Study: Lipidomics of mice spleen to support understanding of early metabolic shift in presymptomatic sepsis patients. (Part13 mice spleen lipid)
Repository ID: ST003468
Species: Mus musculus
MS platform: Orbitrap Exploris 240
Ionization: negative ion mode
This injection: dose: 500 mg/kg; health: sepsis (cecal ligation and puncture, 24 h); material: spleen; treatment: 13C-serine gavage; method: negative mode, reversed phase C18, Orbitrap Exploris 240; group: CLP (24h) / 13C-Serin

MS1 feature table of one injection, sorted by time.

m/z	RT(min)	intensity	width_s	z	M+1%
962.534	7.36	3.9e5	12	1	53
818.531	7.36	3.1e5	10	-	-
889.250	7.36	2.9e5	6	-	-
890.251	7.36	2.7e5	7	-	-
880.124	7.36	1.7e5	10	-	-
969.172	7.37	2.2e5	11	1	62
967.174	7.40	2.6e5	12	1	87
812.581	7.40	1.7e5	9	1	57
720.497	7.42	4.4e5	8	1	49
814.500	7.42	1.8e5	8	1	76
512.167	7.42	1.7e5	9	1	26
256.955	7.43	8.5e5	12	-	-
215.869	7.43	2.4e5	9	-	-
346.018	7.43	2.3e5	14	-	-
502.137	7.43	1.9e5	7	-	-
219.845	7.44	4.4e5	7	-	-
221.842	7.44	2.9e5	8	-	-
205.840	7.44	1.8e5	7	-	-
685.481	7.44	1.7e5	18	1	49
341.049	7.45	2.3e5	9	-	-
242.944	7.45	2.0e5	9	-	-
607.138	7.45	1.8e5	7	-	-
207.837	7.45	1.7e5	7	-	-
1043.173	7.48	1.9e5	8	1	81
922.076	7.49	1.6e6	6	1	83
921.565	7.49	5.3e5	10	-	-
968.087	7.49	2.8e5	4	-	-
938.104	7.49	1.9e5	5	-	-
952.051	7.50	2.8e5	8	1	68
861.549	7.51	1.0e6	7	1	49
861.183	7.51	6.7e5	7	-	-
982.534	7.51	4.7e5	9	1	57
855.133	7.51	4.3e5	9	-	-
860.185	7.52	7.5e5	6	-	-
832.511	7.52	5.8e5	10	-	-
892.172	7.52	5.4e5	8	-	-
786.528	7.52	3.4e5	10	-	-
930.113	7.52	3.3e5	8	-	-
954.050	7.52	3.2e5	5	-	-
982.088	7.52	2.5e5	6	1	89
201.071	7.52	2.2e5	14	-	-
744.227	7.53	8.3e5	8	-	-
671.100	7.53	8.3e5	8	1	53
920.562	7.53	8.0e5	10	-	-
962.080	7.53	6.1e5	8	1	84
839.185	7.53	4.3e5	7	-	-
918.206	7.53	4.0e5	7	1	63
842.548	7.53	3.4e5	9	-	-
857.515	7.53	3.3e5	6	-	-
854.134	7.53	3.3e5	6	-	-
900.499	7.53	3.0e5	7	-	-
918.480	7.53	3.0e5	9	-	-
772.528	7.53	2.6e5	9	-	-
812.127	7.53	2.4e5	6	1	69
1050.520	7.53	2.4e5	10	1	75
859.184	7.54	8.4e5	8	-	-
804.105	7.54	3.1e5	10	1	72
521.083	7.54	3.0e5	8	-	-
880.152	7.54	3.0e5	5	1	72
732.103	7.54	2.7e5	7	-	-
811.128	7.54	2.6e5	6	-	-
567.088	7.54	2.5e5	7	-	-
749.526	7.54	2.3e5	7	-	-
955.451	7.54	2.2e5	6	-	-
811.482	7.54	2.0e5	7	-	-
653.086	7.55	1.0e6	8	1	62
954.123	7.55	9.9e5	8	1	77
862.184	7.55	4.3e5	7	-	-
203.074	7.55	3.7e5	8	-	-
1007.147	7.55	2.1e5	10	-	-
922.568	7.55	1.9e5	9	-	-
580.495	7.56	1.3e6	7	1	42
203.087	7.56	7.9e5	14	-	-
744.210	7.56	6.8e5	8	-	-
931.153	7.56	6.4e5	8	1	72
745.226	7.56	6.2e5	3	3	204
894.481	7.56	5.5e5	6	1	61
734.534	7.56	5.3e5	6	1	57
856.511	7.56	4.9e5	10	-	-
865.165	7.56	2.8e5	8	-	-
856.132	7.56	2.7e5	8	1	78
838.186	7.57	1.2e6	6	-	-
853.134	7.57	4.6e5	8	-	-
570.467	7.57	4.2e5	5	1	50
657.066	7.57	3.2e5	6	-	-
597.485	7.57	2.9e5	6	-	-
864.165	7.57	2.0e5	9	-	-
953.122	7.58	9.4e5	8	-	-
648.481	7.58	5.6e5	5	1	41
655.067	7.58	4.3e5	3	-	-
833.515	7.58	3.9e5	9	-	-
795.532	7.58	1.7e5	10	-	-
878.122	7.59	4.9e5	7	-	-
685.151	7.60	8.0e5	7	1	68
809.192	7.60	2.0e5	4	-	-
878.215	7.60	1.9e5	12	-	-
964.533	7.60	1.9e5	7	-	-
834.565	7.62	5.0e5	9	1	61
967.174	7.62	3.9e5	7	1	82
863.165	7.62	1.8e5	7	-	-
1130.464	7.62	1.7e5	10	-	-
505.051	7.63	1.1e6	7	1	40
792.531	7.63	1.1e6	10	1	41
445.085	7.63	9.4e5	8	1	41
877.120	7.63	5.3e5	6	-	-
819.550	7.63	4.3e5	12	-	-
879.122	7.63	3.5e5	8	1	55
934.524	7.63	3.4e5	6	-	-
1001.509	7.63	3.0e5	10	1	47
1013.089	7.63	2.2e5	8	1	102
932.517	7.64	1.5e6	12	-	-
757.191	7.64	1.3e6	8	-	-
641.105	7.64	6.5e5	7	1	56
854.522	7.64	4.3e5	12	1	44
916.539	7.64	3.0e5	10	1	64
887.529	7.64	2.3e5	9	-	-
373.045	7.65	3.1e5	8	-	-
828.196	7.65	2.8e5	6	-	-
231.932	7.65	1.9e5	24	-	-
857.118	7.65	1.8e5	6	-	-
1061.475	7.65	1.7e5	8	-	-
758.192	7.66	1.1e6	7	1	74
820.553	7.66	2.4e5	12	-	-
669.065	7.66	1.8e5	5	-	-
900.120	7.67	3.5e5	8	1	66
860.519	7.67	2.9e5	13	-	-
916.165	7.67	2.7e5	8	1	76
933.521	7.68	8.0e5	10	-	-
886.519	7.68	3.2e5	10	-	-
1062.476	7.68	2.5e5	13	-	-
993.486	7.68	2.1e5	10	-	-
858.117	7.68	2.0e5	8	1	86
1007.534	7.68	1.9e5	10	1	81
890.090	7.68	1.7e5	7	1	67
829.193	7.69	9.1e5	8	1	84
952.095	7.69	6.0e5	7	1	71
1000.505	7.69	6.0e5	13	-	-
938.534	7.69	5.6e5	12	1	53
882.055	7.69	4.6e5	7	-	-
886.051	7.69	3.1e5	6	-	-
922.495	7.69	2.4e5	11	1	52
1068.493	7.69	2.1e5	10	-	-
820.189	7.70	1.1e6	7	1	73
847.086	7.70	3.3e5	6	1	73
884.053	7.72	4.7e5	7	1	66
883.056	7.72	3.1e5	6	-	-
229.874	7.72	1.9e5	16	-	-
942.067	7.72	1.9e5	5	1	92
898.080	7.72	1.9e5	8	-	-
688.492	7.73	3.9e5	8	1	40
256.955	7.76	7.5e5	19	-	-
299.002	7.76	3.8e5	16	-	-
341.049	7.76	2.5e5	16	-	-
219.845	7.77	5.9e5	15	-	-
221.842	7.77	3.6e5	16	-	-
207.837	7.77	2.3e5	15	-	-
215.868	7.77	2.2e5	15	-	-
205.840	7.77	2.2e5	15	-	-
346.018	7.78	2.0e5	22	-	-
722.513	7.78	2.0e5	9	1	52
210.950	7.79	9.2e5	18	-	-
708.497	7.79	2.0e5	10	1	43
854.061	7.80	5.7e5	6	1	58
502.137	7.80	1.9e5	15	-	-
862.092	7.81	1.0e6	7	1	66
852.063	7.81	5.0e5	7	1	71
761.581	7.81	2.7e5	9	1	57
897.190	7.81	2.0e5	5	1	85
872.119	7.83	4.9e5	7	1	69
939.160	7.83	4.8e5	9	1	79
932.103	7.83	3.0e5	7	-	-
929.132	7.83	2.6e5	8	1	87
947.181	7.84	1.0e6	10	1	80
1007.149	7.84	4.3e5	22	1	89
808.508	7.84	3.6e5	10	1	46
870.479	7.84	2.9e5	10	-	-
964.550	7.85	2.6e5	12	1	61
934.102	7.85	1.9e5	8	-	-
521.082	7.87	1.5e6	7	1	44
869.165	7.87	1.4e6	9	1	72
896.563	7.87	1.1e6	11	-	-
815.176	7.87	3.7e5	9	1	75
931.132	7.87	2.6e5	10	-	-
491.359	7.87	1.9e5	14	1	30
903.154	7.87	1.7e5	10	-	-
938.466	7.87	1.7e5	12	-	-
803.105	7.88	1.6e6	7	1	74
820.154	7.88	1.9e5	9	1	47
806.495	7.89	1.1e6	9	1	47
863.163	7.89	8.7e5	7	1	69
868.465	7.89	6.4e5	9	1	57
958.533	7.89	5.9e5	12	1	51
814.539	7.89	5.1e5	9	1	61
818.158	7.89	4.4e5	9	-	-
818.547	7.89	3.7e5	12	-	-
936.453	7.89	3.2e5	10	-	-
880.537	7.89	1.8e5	10	1	50
796.466	7.89	1.8e5	9	-	-
897.566	7.90	5.1e5	11	1	32
773.533	7.90	4.2e5	12	1	49
